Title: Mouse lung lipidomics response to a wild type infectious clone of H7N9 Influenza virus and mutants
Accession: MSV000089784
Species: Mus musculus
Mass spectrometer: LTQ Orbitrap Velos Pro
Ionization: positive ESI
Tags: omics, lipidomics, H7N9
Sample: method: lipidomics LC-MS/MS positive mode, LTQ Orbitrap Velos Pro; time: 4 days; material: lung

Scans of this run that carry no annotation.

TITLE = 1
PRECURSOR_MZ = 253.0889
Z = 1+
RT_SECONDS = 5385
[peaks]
108.9267;100
168.9842;64
132.9631;26
126.9373;12
211.0311;12
116.9682;11
100.1123;7
195.0366;5
179.0679;5
150.9737;5
95.0859;5
109.1014;4
195.0999;4
123.0807;4

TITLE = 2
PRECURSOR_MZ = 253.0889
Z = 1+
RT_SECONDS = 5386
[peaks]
210.9818;100
235.1917;59
195.0646;20
193.0327;16
217.2542;10
207.1417;7
169.0051;7
179.1215;6
197.1956;4
123.1003;4

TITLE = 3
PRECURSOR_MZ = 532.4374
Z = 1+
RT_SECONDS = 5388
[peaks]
515.4122;100
514.4218;51
433.3346;23
472.5305;14
497.4523;8
474.2894;8
473.3887;8
401.2149;7
475.3344;7
488.4714;7
458.3474;7
447.2289;7
445.4056;6
402.2616;6
265.1850;5
255.1935;5
326.3245;5
296.2969;5

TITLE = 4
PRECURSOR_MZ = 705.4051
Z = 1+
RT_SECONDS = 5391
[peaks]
259.0649;100
184.0734;40
469.3297;22
181.0838;10
579.3622;9
453.2199;7
123.0418;7
195.1011;5
255.1184;5
295.1581;4
239.1229;4

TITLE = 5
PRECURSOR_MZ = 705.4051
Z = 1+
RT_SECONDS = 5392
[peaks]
469.3311;100
259.0319;61
687.6517;19
645.5942;10
579.4974;8
617.3925;5
575.5079;5
631.4989;5
688.6577;4

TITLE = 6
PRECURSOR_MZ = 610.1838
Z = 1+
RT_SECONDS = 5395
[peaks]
355.0700;100
285.0099;31
221.0844;28
299.0620;19
149.0449;17
281.0515;15
239.0949;12
400.9849;12
283.2635;11
415.0367;8
266.9991;6
418.9948;6
344.9762;4

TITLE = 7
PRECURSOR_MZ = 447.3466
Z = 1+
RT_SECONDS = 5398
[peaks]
289.0941;100
141.0379;65
307.1400;26
99.0946;14
148.9715;6

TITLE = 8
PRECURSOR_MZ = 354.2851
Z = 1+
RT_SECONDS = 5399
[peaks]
103.0728;100
175.0804;70
337.2239;31
336.3819;7

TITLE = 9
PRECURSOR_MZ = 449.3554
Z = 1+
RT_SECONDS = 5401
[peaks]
290.1919;100
291.1425;97
431.3222;84
141.0945;80
142.0949;58
289.1292;39
389.4004;34
309.1799;31
85.0895;30
308.1891;26
143.1031;20
99.0447;18
391.2794;14
413.4005;10
432.3551;10
100.0953;9
307.2415;8
375.2872;8

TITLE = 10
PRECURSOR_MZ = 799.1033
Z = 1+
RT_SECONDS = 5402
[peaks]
739.5319;100
781.7197;84
780.7708;49
740.6456;27
725.4404;16
184.0236;16
755.3677;14
763.4706;14
429.0989;13
511.5029;13
741.4060;13
657.6542;12
617.3700;11
723.7271;9
526.2316;9
659.5623;9
699.6494;9
653.5300;9
